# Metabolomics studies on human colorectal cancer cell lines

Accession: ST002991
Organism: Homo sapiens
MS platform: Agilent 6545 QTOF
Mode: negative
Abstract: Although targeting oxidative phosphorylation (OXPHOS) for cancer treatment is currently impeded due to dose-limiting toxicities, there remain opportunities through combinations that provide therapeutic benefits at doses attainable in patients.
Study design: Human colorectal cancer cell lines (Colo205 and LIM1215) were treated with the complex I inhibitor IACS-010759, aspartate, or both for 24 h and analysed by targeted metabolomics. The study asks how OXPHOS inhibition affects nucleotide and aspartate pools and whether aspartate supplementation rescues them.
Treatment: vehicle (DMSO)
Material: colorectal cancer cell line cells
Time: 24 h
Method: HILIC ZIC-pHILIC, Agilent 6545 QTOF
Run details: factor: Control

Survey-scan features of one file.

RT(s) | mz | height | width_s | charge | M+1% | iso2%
1726 | 197.975 | 4.0e3 | 11 | - | - | -
1727 | 1047.903 | 7.7e3 | 7 | - | - | -
1727 | 302.928 | 5.9e3 | 25 | - | - | -
1727 | 241.964 | 5.1e3 | 13 | - | - | -
1727 | 302.948 | 3.3e3 | 18 | - | - | -
1727 | 343.056 | 3.2e3 | 27 | - | - | -
1727 | 98.956 | 2.1e3 | 10 | - | - | -
1727 | 137.955 | 4.8e3 | 23 | - | - | -
1727 | 541.473 | 3.8e3 | 13 | - | - | -
1727 | 301.931 | 3.4e3 | 9 | - | - | -
1727 | 189.034 | 2.8e3 | 5 | - | - | -
1727 | 241.983 | 2.2e3 | 27 | - | - | -
1727 | 541.498 | 2.2e3 | 7 | - | - | -
1728 | 332.902 | 3.3e3 | 11 | - | - | -
1728 | 128.035 | 2.5e3 | 5 | - | - | -
1729 | 109.955 | 2.6e3 | 12 | - | - | -
1730 | 184.937 | 3.3e3 | 18 | - | - | -
1731 | 191.018 | 2.7e3 | 39 | - | - | -
1731 | 166.070 | 2.4e3 | 46 | - | - | -
1731 | 109.942 | 4.5e3 | 24 | - | - | -
1732 | 274.884 | 3.9e3 | 14 | - | - | -
1733 | 174.956 | 3.7e3 | 16 | - | - | -
1733 | 306.096 | 2.7e3 | 9 | - | - | -
1733 | 397.887 | 2.4e3 | 5 | - | - | -
1733 | 347.123 | 2.1e3 | 7 | - | - | -
1734 | 189.032 | 3.4e3 | 29 | - | - | -
1734 | 328.946 | 2.7e3 | 11 | - | - | -
1734 | 189.048 | 2.3e3 | 11 | - | - | -
1734 | 510.901 | 2.2e3 | 7 | - | - | -
1735 | 328.924 | 6.1e3 | 66 | - | - | -
1735 | 335.042 | 3.2e3 | 6 | - | - | -
1735 | 254.022 | 2.3e3 | 6 | - | - | -
1736 | 527.066 | 4.8e3 | 12 | - | - | -
1737 | 247.456 | 6.3e3 | 12 | - | - | -
1737 | 166.054 | 4.6e3 | 136 | - | - | -
1737 | 331.000 | 4.0e3 | 30 | - | - | -
1738 | 162.956 | 3.2e3 | 17 | - | - | -
1738 | 294.982 | 2.7e3 | 17 | - | - | -
1738 | 327.182 | 2.4e3 | 9 | - | - | -
1739 | 326.030 | 3.0e3 | 26 | - | - | -
1739 | 380.998 | 2.8e3 | 16 | - | - | -
1739 | 444.995 | 4.3e3 | 11 | - | - | -
1739 | 418.098 | 2.7e3 | 14 | - | - | -
1739 | 538.957 | 2.7e3 | 12 | - | - | -
1740 | 90.010 | 8.8e3 | 120 | - | - | -
1740 | 250.979 | 4.4e3 | 5 | - | - | -
1740 | 265.147 | 4.0e3 | 8 | - | - | -
1740 | 288.995 | 2.8e3 | 8 | - | - | -
1740 | 488.960 | 2.5e3 | 15 | - | - | -
1740 | 298.156 | 2.3e3 | 14 | - | - | -
1740 | 338.992 | 2.2e3 | 9 | - | - | -
1740 | 640.831 | 2.1e3 | 5 | - | - | -
1741 | 485.132 | 7.7e3 | 25 | 1 | 33 | -
1741 | 344.041 | 7.4e3 | 76 | 1 | 26 | -
1741 | 276.044 | 5.0e3 | 19 | - | - | -
1741 | 165.036 | 4.9e3 | 58 | - | - | -
1741 | 485.157 | 4.1e3 | 22 | - | - | -
1741 | 426.078 | 3.1e3 | 29 | - | - | -
1741 | 189.035 | 2.9e3 | 7 | - | - | -
1741 | 471.115 | 2.9e3 | 18 | - | - | -
1741 | 312.192 | 2.9e3 | 21 | - | - | -
1741 | 265.167 | 2.5e3 | 8 | - | - | -
1741 | 257.942 | 2.5e3 | 18 | - | - | -
1741 | 513.188 | 2.4e3 | 15 | - | - | -
1741 | 311.901 | 2.3e3 | 8 | - | - | -
1741 | 276.063 | 2.3e3 | 13 | - | - | -
1741 | 499.148 | 8.6e3 | 20 | 1 | 33 | -
1741 | 397.082 | 6.5e3 | 14 | - | - | -
1741 | 111.000 | 6.2e3 | 93 | - | - | -
1741 | 513.163 | 4.9e3 | 23 | - | - | -
1741 | 439.898 | 4.1e3 | 9 | - | - | -
1741 | 274.880 | 3.5e3 | 8 | - | - | -
1741 | 111.013 | 3.5e3 | 84 | - | - | -
1741 | 294.889 | 3.1e3 | 5 | - | - | -
1741 | 233.039 | 3.0e3 | 26 | - | - | -
1741 | 335.046 | 3.0e3 | 5 | - | - | -
1741 | 253.528 | 2.7e3 | 9 | - | - | -
1741 | 624.818 | 2.6e3 | 4 | - | - | -
1741 | 178.911 | 2.5e3 | 7 | - | - | -
1741 | 347.125 | 2.5e3 | 31 | - | - | -
1741 | 412.822 | 2.3e3 | 4 | - | - | -
1741 | 416.873 | 2.3e3 | 5 | - | - | -
1741 | 726.795 | 2.2e3 | 3 | - | - | -
1741 | 545.843 | 2.2e3 | 7 | - | - | -
1741 | 163.051 | 2.2e3 | 5 | - | - | -
1741 | 456.854 | 2.1e3 | 6 | - | - | -
1742 | 604.014 | 8.3e3 | 20 | 1 | 43 | 26
1742 | 339.220 | 7.9e3 | 17 | 1 | 29 | -
1742 | 164.051 | 6.6e3 | 59 | - | - | -
1742 | 340.202 | 5.4e3 | 9 | - | - | -
1742 | 297.172 | 4.9e3 | 29 | - | - | -
1742 | 670.095 | 4.8e3 | 54 | - | - | -
1742 | 338.916 | 4.0e3 | 6 | - | - | -
1742 | 257.924 | 3.8e3 | 20 | - | - | -
1742 | 397.888 | 3.5e3 | 7 | - | - | -
1742 | 326.207 | 3.4e3 | 27 | - | - | -
1742 | 534.806 | 2.7e3 | 3 | - | - | -
1742 | 209.028 | 2.4e3 | 9 | - | - | -
1743 | 251.030 | 6.9e3 | 28 | - | - | -
1743 | 306.075 | 4.6e3 | 30 | - | - | -
1743 | 352.857 | 3.9e3 | 6 | - | - | -
1743 | 251.049 | 3.5e3 | 24 | - | - | -
1743 | 79.969 | 2.5e3 | 20 | - | - | -
1743 | 327.185 | 2.3e3 | 20 | - | - | -
1743 | 306.097 | 2.0e3 | 5 | - | - | -
1743 | 259.924 | 2.9e3 | 9 | - | - | -
1743 | 121.043 | 2.6e3 | 110 | - | - | -
1744 | 302.949 | 2.6e3 | 9 | - | - | -
1744 | 235.007 | 2.5e3 | 29 | - | - | -
1744 | 379.930 | 2.4e3 | 11 | - | - | -
1744 | 132.937 | 2.2e3 | 11 | - | - | -
1745 | 247.460 | 6.4e3 | 6 | - | - | -
1745 | 164.003 | 2.2e3 | 24 | - | - | -
1746 | 376.030 | 2.6e3 | 68 | - | - | -
1746 | 254.001 | 2.6e3 | 21 | - | - | -
1747 | 121.029 | 4.9e3 | 64 | - | - | -
1748 | 208.025 | 9.0e3 | 66 | - | - | -
1749 | 376.033 | 2.3e3 | 7 | - | - | -
1750 | 344.061 | 4.2e3 | 39 | - | - | -
1750 | 498.977 | 8.6e3 | 5 | - | - | -
1750 | 326.034 | 3.5e3 | 16 | - | - | -
1751 | 469.943 | 2.5e3 | 34 | - | - | -
1753 | 499.173 | 2.7e3 | 5 | - | - | -
1754 | 544.991 | 4.5e3 | 19 | - | - | -
1754 | 594.987 | 2.8e3 | 10 | - | - | -
1755 | 472.117 | 2.7e3 | 30 | - | - | -
1755 | 956.970 | 2.2e3 | 36 | - | - | -
1757 | 397.084 | 4.7e3 | 5 | - | - | -
1757 | 344.998 | 3.1e3 | 28 | - | - | -
1758 | 485.157 | 3.0e3 | 8 | - | - | -
1758 | 135.962 | 2.1e3 | 5 | - | - | -
1758 | 291.159 | 2.0e3 | 11 | - | - | -
1760 | 436.109 | 6.8e3 | 14 | - | - | -
1761 | 254.001 | 2.6e3 | 15 | - | - | -
1761 | 254.021 | 2.3e3 | 7 | - | - | -
1761 | 433.068 | 2.2e3 | 8 | - | - | -
1763 | 347.102 | 4.1e3 | 39 | - | - | -
1764 | 268.009 | 5.7e3 | 129 | - | - | -
1764 | 135.969 | 2.8e3 | 15 | - | - | -
1764 | 223.188 | 2.0e3 | 8 | - | - | -
1764 | 239.141 | 3.9e3 | 10 | - | - | -
1764 | 250.995 | 2.8e3 | 6 | - | - | -
1765 | 239.158 | 2.4e3 | 22 | - | - | -
1765 | 1171.977 | 2.3e3 | 129 | - | - | -
1766 | 472.949 | 2.5e3 | 8 | - | - | -
1766 | 486.134 | 2.1e3 | 18 | - | - | -
1766 | 391.093 | 3.5e3 | 55 | - | - | -
1766 | 298.913 | 2.1e3 | 18 | - | - | -
1767 | 335.035 | 3.0e3 | 21 | - | - | -
1767 | 312.192 | 2.7e3 | 17 | - | - | -
1768 | 328.945 | 2.9e3 | 33 | - | - | -
1768 | 407.900 | 2.3e3 | 15 | - | - | -
1769 | 292.892 | 3.8e3 | 11 | - | - | -
1769 | 135.962 | 3.2e3 | 11 | - | - | -
1769 | 388.891 | 2.5e3 | 14 | - | - | -
1769 | 116.929 | 2.5e3 | 15 | - | - | -
1769 | 513.189 | 2.4e3 | 10 | - | - | -
1769 | 484.905 | 2.4e3 | 10 | - | - | -
1769 | 622.819 | 2.3e3 | 9 | - | - | -
1769 | 88.988 | 2.2e3 | 11 | - | - | -
1769 | 155.989 | 7.7e3 | 60 | - | - | -
1769 | 440.894 | 3.9e3 | 6 | - | - | -
1769 | 414.876 | 2.8e3 | 11 | - | - | -
1769 | 471.117 | 2.7e3 | 13 | - | - | -
1769 | 137.940 | 2.6e3 | 22 | - | - | -
1769 | 787.210 | 2.2e3 | 7 | - | - | -
1769 | 298.156 | 2.2e3 | 9 | - | - | -
1769 | 854.161 | 2.1e3 | 10 | - | - | -
1770 | 208.041 | 4.4e3 | 78 | - | - | -
1770 | 406.923 | 4.3e3 | 29 | - | - | -
1770 | 343.056 | 2.7e3 | 18 | - | - | -
1770 | 416.111 | 2.6e3 | 27 | - | - | -
1770 | 544.845 | 2.6e3 | 32 | - | - | -
1770 | 77.970 | 2.3e3 | 13 | - | - | -
1770 | 224.020 | 2.3e3 | 45 | - | - | -
1770 | 634.100 | 2.3e3 | 20 | - | - | -
1770 | 253.527 | 2.2e3 | 7 | - | - | -
1771 | 527.067 | 6.0e3 | 38 | - | - | -
1771 | 396.864 | 6.0e3 | 14 | 1 | 36 | -
1771 | 265.148 | 3.8e3 | 47 | - | - | -
1771 | 474.841 | 3.3e3 | 9 | - | - | -
1771 | 268.993 | 3.0e3 | 98 | - | - | -
1771 | 380.927 | 2.8e3 | 14 | - | - | -
1771 | 232.942 | 2.8e3 | 18 | - | - | -
1771 | 441.872 | 2.7e3 | 14 | - | - | -
1771 | 310.905 | 2.5e3 | 5 | - | - | -
1771 | 171.013 | 2.4e3 | 18 | - | - | -
1771 | 358.880 | 2.2e3 | 41 | - | - | -
1771 | 500.149 | 2.2e3 | 14 | - | - | -
1771 | 442.869 | 2.1e3 | 11 | - | - | -
1771 | 209.008 | 2.1e3 | 26 | - | - | -
1771 | 189.033 | 3.7e3 | 33 | - | - | -
1771 | 437.088 | 3.2e3 | 68 | - | - | -
1771 | 251.050 | 2.8e3 | 9 | - | - | -
1771 | 326.208 | 2.8e3 | 43 | - | - | -
1771 | 347.124 | 2.7e3 | 28 | - | - | -
1771 | 233.039 | 2.7e3 | 48 | - | - | -
1771 | 136.937 | 2.7e3 | 20 | - | - | -
1771 | 605.017 | 2.6e3 | 19 | - | - | -
1771 | 608.104 | 2.3e3 | 43 | - | - | -
1771 | 500.835 | 2.1e3 | 14 | - | - | -
1772 | 165.018 | 6.4e3 | 62 | - | - | -
1772 | 257.925 | 3.7e3 | 12 | - | - | -
1772 | 78.968 | 2.1e3 | 7 | - | - | -
1772 | 293.197 | 2.1e3 | 8 | - | - | -
1773 | 604.113 | 4.4e3 | 91 | - | - | -
1773 | 528.064 | 3.2e3 | 11 | - | - | -
1773 | 671.094 | 2.9e3 | 69 | - | - | -
1773 | 630.014 | 2.4e3 | 24 | - | - | -
1773 | 344.062 | 4.0e3 | 27 | - | - | -
1774 | 250.977 | 5.1e3 | 47 | - | - | -
1774 | 327.183 | 2.4e3 | 11 | - | - | -
1775 | 418.098 | 4.5e3 | 10 | - | - | -
1775 | 254.020 | 2.7e3 | 7 | - | - | -
1775 | 79.969 | 2.5e3 | 30 | - | - | -
1775 | 419.078 | 2.2e3 | 23 | - | - | -
1776 | 397.083 | 5.6e3 | 14 | - | - | -
1776 | 312.192 | 2.4e3 | 24 | - | - | -
1777 | 250.975 | 3.8e3 | 7 | - | - | -
1777 | 379.931 | 2.2e3 | 30 | - | - | -
1778 | 166.070 | 2.1e3 | 23 | - | - | -
1779 | 336.919 | 3.8e3 | 5 | - | - | -
1779 | 788.180 | 2.9e3 | 88 | - | - | -
1779 | 239.158 | 2.8e3 | 11 | - | - | -
1779 | 194.988 | 2.4e3 | 37 | - | - | -
1781 | 744.953 | 4.2e3 | 125 | - | - | -
1781 | 284.266 | 2.5e3 | 11 | - | - | -
1781 | 388.991 | 2.2e3 | 24 | - | - | -
1781 | 242.979 | 2.2e3 | 7 | - | - | -
1782 | 191.020 | 2.6e3 | 9 | - | - | -
1783 | 235.007 | 3.1e3 | 39 | - | - | -
1783 | 430.996 | 2.9e3 | 16 | - | - | -
1783 | 247.456 | 6.3e3 | 5 | - | - | -
1786 | 544.992 | 5.3e3 | 7 | - | - | -
1789 | 308.150 | 2.1e3 | 21 | - | - | -
1790 | 331.000 | 6.0e3 | 24 | - | - | -
1791 | 116.929 | 2.2e3 | 6 | - | - | -
1792 | 604.142 | 2.1e3 | 7 | - | - | -
1793 | 250.977 | 4.3e3 | 28 | - | - | -
1794 | 638.951 | 2.4e3 | 18 | - | - | -
1794 | 298.914 | 2.2e3 | 30 | - | - | -
1797 | 394.997 | 7.3e3 | 34 | - | - | -
1799 | 708.093 | 2.5e3 | 32 | - | - | -
1799 | 293.197 | 2.1e3 | 35 | - | - | -
1799 | 581.960 | 2.0e3 | 14 | - | - | -
1800 | 247.458 | 6.0e3 | 16 | - | - | -
1800 | 254.023 | 2.6e3 | 7 | - | - | -
1800 | 259.922 | 2.1e3 | 11 | - | - | -
1801 | 331.001 | 5.6e3 | 8 | - | - | -
1802 | 90.021 | 5.5e3 | 115 | - | - | -
1802 | 560.900 | 5.2e3 | 11 | - | - | -
1802 | 312.192 | 2.3e3 | 7 | - | - | -
1802 | 594.963 | 6.8e3 | 122 | - | - | -
1802 | 306.076 | 2.1e3 | 34 | - | - | -
1803 | 418.099 | 4.6e3 | 9 | - | - | -
1804 | 254.001 | 2.1e3 | 7 | - | - | -
1804 | 436.110 | 5.4e3 | 9 | - | - | -
1805 | 394.997 | 7.7e3 | 5 | - | - | -
1806 | 189.035 | 2.4e3 | 20 | - | - | -
1806 | 717.598 | 2.2e3 | 5 | - | - | -
1806 | 245.004 | 2.1e3 | 26 | - | - | -
1806 | 241.965 | 2.2e3 | 44 | - | - | -
1808 | 331.001 | 5.2e3 | 7 | - | - | -
1808 | 265.148 | 3.5e3 | 16 | - | - | -
1808 | 379.932 | 2.2e3 | 21 | - | - | -
1809 | 238.127 | 2.2e3 | 9 | - | - | -
1809 | 694.985 | 2.0e3 | 5 | - | - | -
1810 | 189.032 | 2.6e3 | 8 | - | - | -
1810 | 250.994 | 2.3e3 | 5 | - | - | -
1811 | 197.958 | 2.5e3 | 20 | - | - | -
1812 | 250.979 | 3.7e3 | 3 | - | - | -
1813 | 247.454 | 5.5e3 | 12 | - | - | -
1813 | 224.020 | 2.1e3 | 12 | - | - | -
1815 | 605.110 | 2.9e3 | 89 | 1 | 56 | -
1815 | 416.112 | 2.6e3 | 5 | - | - | -
1817 | 223.189 | 5.6e3 | 6 | - | - | -
1817 | 116.930 | 5.2e3 | 5 | - | - | -
1817 | 92.996 | 2.6e3 | 3 | - | - | -
1817 | 222.984 | 2.1e3 | 3 | - | - | -
1818 | 131.006 | 9.4e3 | 4 | - | - | -
1818 | 267.160 | 9.3e3 | 4 | 1 | 30 | -
1818 | 144.060 | 8.9e3 | 5 | - | - | -
1818 | 295.003 | 8.7e3 | 4 | - | - | -
1818 | 245.004 | 8.7e3 | 4 | - | - | -
1818 | 128.021 | 6.1e3 | 39 | - | - | -
1818 | 267.180 | 5.8e3 | 4 | - | - | -
1818 | 238.996 | 5.8e3 | 4 | - | - | -
1818 | 255.252 | 5.7e3 | 80 | - | - | -
1818 | 195.005 | 5.6e3 | 5 | - | - | -
1818 | 93.035 | 4.6e3 | 5 | - | - | -
1818 | 480.970 | 4.6e3 | 42 | - | - | -
1818 | 322.978 | 4.2e3 | 5 | - | - | -
1818 | 430.996 | 3.7e3 | 24 | - | - | -
1818 | 99.926 | 3.5e3 | 18 | - | - | -
1818 | 128.035 | 3.3e3 | 56 | - | - | -
1818 | 188.983 | 3.3e3 | 5 | - | - | -
1818 | 228.991 | 3.3e3 | 3 | - | - | -
1818 | 422.971 | 2.9e3 | 3 | - | - | -
1818 | 93.046 | 2.9e3 | 3 | - | - | -
1818 | 242.980 | 2.5e3 | 55 | - | - | -
1818 | 472.963 | 2.2e3 | 4 | - | - | -
1818 | 390.983 | 2.2e3 | 5 | - | - | -
1819 | 380.976 | 1.0e4 | 49 | - | - | -
1819 | 638.953 | 9.1e3 | 4 | - | - | -
1819 | 132.923 | 8.8e3 | 16 | - | - | -
1819 | 172.990 | 8.2e3 | 4 | - | - | -
1819 | 430.973 | 6.7e3 | 43 | - | - | -
1819 | 100.934 | 6.6e3 | 22 | - | - | -
1819 | 170.997 | 6.4e3 | 5 | - | - | -
1819 | 194.922 | 6.3e3 | 5 | - | - | -
1819 | 688.949 | 6.1e3 | 5 | - | - | -
1819 | 380.999 | 6.1e3 | 27 | - | - | -
1819 | 332.903 | 5.2e3 | 14 | - | - | -
1819 | 364.893 | 5.0e3 | 18 | - | - | -
1819 | 272.883 | 3.9e3 | 4 | - | - | -
1819 | 379.931 | 3.6e3 | 22 | - | - | -
1819 | 171.014 | 3.5e3 | 5 | - | - | -
1819 | 233.039 | 3.1e3 | 21 | - | - | -
1819 | 528.067 | 3.1e3 | 6 | - | - | -
1819 | 347.125 | 3.0e3 | 31 | - | - | -
1819 | 199.007 | 3.0e3 | 6 | - | - | -
1819 | 294.134 | 2.8e3 | 71 | - | - | -
1819 | 139.999 | 2.8e3 | 11 | - | - | -
1819 | 264.161 | 2.6e3 | 11 | - | - | -
1819 | 364.915 | 2.5e3 | 14 | - | - | -
1819 | 66.010 | 2.5e3 | 30 | - | - | -
1819 | 373.103 | 2.2e3 | 14 | - | - | -
1819 | 156.996 | 2.2e3 | 3 | - | - | -
1819 | 669.110 | 2.1e3 | 7 | - | - | -
1819 | 86.000 | 9.2e3 | 87 | - | - | -
1819 | 527.043 | 8.9e3 | 7 | - | - | -
1819 | 115.934 | 7.8e3 | 14 | - | - | -
1819 | 335.902 | 7.3e3 | 7 | - | - | -
1819 | 518.851 | 6.7e3 | 7 | 1 | 38 | 35
1819 | 154.947 | 6.3e3 | 7 | - | - | -
1819 | 265.148 | 5.5e3 | 8 | - | - | -
1819 | 135.970 | 5.5e3 | 14 | - | - | -
1819 | 251.031 | 5.4e3 | 16 | - | - | -
1819 | 397.083 | 5.0e3 | 28 | - | - | -
1819 | 291.160 | 4.9e3 | 9 | - | - | -
1819 | 79.958 | 4.8e3 | 6 | - | - | -
1819 | 373.082 | 4.6e3 | 107 | - | - | -
1819 | 652.085 | 4.6e3 | 44 | 1 | 55 | -
1819 | 132.938 | 4.3e3 | 16 | - | - | -
1819 | 513.165 | 3.8e3 | 7 | - | - | -
1819 | 608.105 | 3.8e3 | 14 | 2 | 56 | -
1819 | 100.946 | 3.7e3 | 14 | - | - | -
1819 | 543.849 | 3.6e3 | 9 | - | - | -
1819 | 235.007 | 3.5e3 | 63 | - | - | -
1819 | 617.097 | 3.2e3 | 7 | - | - | -
1819 | 530.967 | 3.2e3 | 13 | - | - | -
1819 | 154.962 | 3.1e3 | 7 | - | - | -
1819 | 78.968 | 3.1e3 | 9 | - | - | -
1819 | 395.867 | 3.0e3 | 5 | - | - | -
1819 | 96.961 | 2.8e3 | 7 | - | - | -
1819 | 178.911 | 2.5e3 | 5 | - | - | -
1819 | 652.112 | 2.4e3 | 24 | - | - | -
1819 | 630.016 | 2.4e3 | 9 | - | - | -
1819 | 332.924 | 2.4e3 | 16 | - | - | -
1819 | 291.181 | 2.2e3 | 8 | - | - | -
1819 | 707.596 | 2.0e3 | 9 | - | - | -
1820 | 339.903 | 1.0e4 | 74 | - | - | -
1820 | 396.864 | 9.7e3 | 6 | 1 | 29 | -
1820 | 380.905 | 9.4e3 | 10 | 1 | 34 | 20
1820 | 135.945 | 9.0e3 | 9 | - | - | -
1820 | 439.877 | 7.6e3 | 8 | - | - | -
1820 | 485.134 | 7.5e3 | 8 | 1 | 27 | -
1820 | 499.150 | 7.1e3 | 8 | - | - | -
1820 | 96.980 | 6.9e3 | 9 | - | - | -
1820 | 544.847 | 6.3e3 | 9 | 1 | 43 | 25
1820 | 232.925 | 5.8e3 | 8 | - | - | -
1820 | 265.153 | 5.7e3 | 13 | - | - | -
1820 | 233.020 | 5.7e3 | 11 | - | - | -
1820 | 297.173 | 5.5e3 | 12 | - | - | -
1820 | 86.011 | 5.3e3 | 83 | - | - | -
1820 | 717.103 | 5.2e3 | 11 | 2 | 68 | -
1820 | 396.887 | 5.2e3 | 5 | - | - | -
1820 | 528.041 | 5.1e3 | 8 | - | - | -
1820 | 347.103 | 4.7e3 | 76 | - | - | -
1820 | 137.940 | 4.7e3 | 8 | - | - | -
1820 | 604.014 | 4.6e3 | 7 | - | - | -
1820 | 156.004 | 4.4e3 | 9 | - | - | -
1820 | 483.883 | 4.2e3 | 17 | - | - | -
1820 | 380.926 | 4.2e3 | 14 | - | - | -
1820 | 342.025 | 4.1e3 | 103 | - | - | -
1820 | 634.075 | 4.0e3 | 115 | - | - | -
1820 | 853.168 | 3.9e3 | 18 | 1 | 46 | -
1820 | 622.824 | 3.8e3 | 7 | 1 | 53 | 41
1820 | 414.877 | 3.6e3 | 5 | - | - | -
1820 | 292.891 | 3.5e3 | 5 | - | - | -
1820 | 183.012 | 3.4e3 | 22 | - | - | -
1820 | 666.830 | 3.3e3 | 11 | - | - | -
1820 | 471.118 | 3.2e3 | 6 | - | - | -
1820 | 232.943 | 3.1e3 | 5 | - | - | -
1820 | 77.970 | 3.0e3 | 12 | - | - | -
1820 | 587.856 | 2.9e3 | 22 | - | - | -
1820 | 561.865 | 2.9e3 | 12 | - | - | -
1820 | 398.064 | 2.8e3 | 6 | - | - | -
1820 | 137.955 | 2.7e3 | 6 | - | - | -
1820 | 708.594 | 2.7e3 | 24 | - | - | -
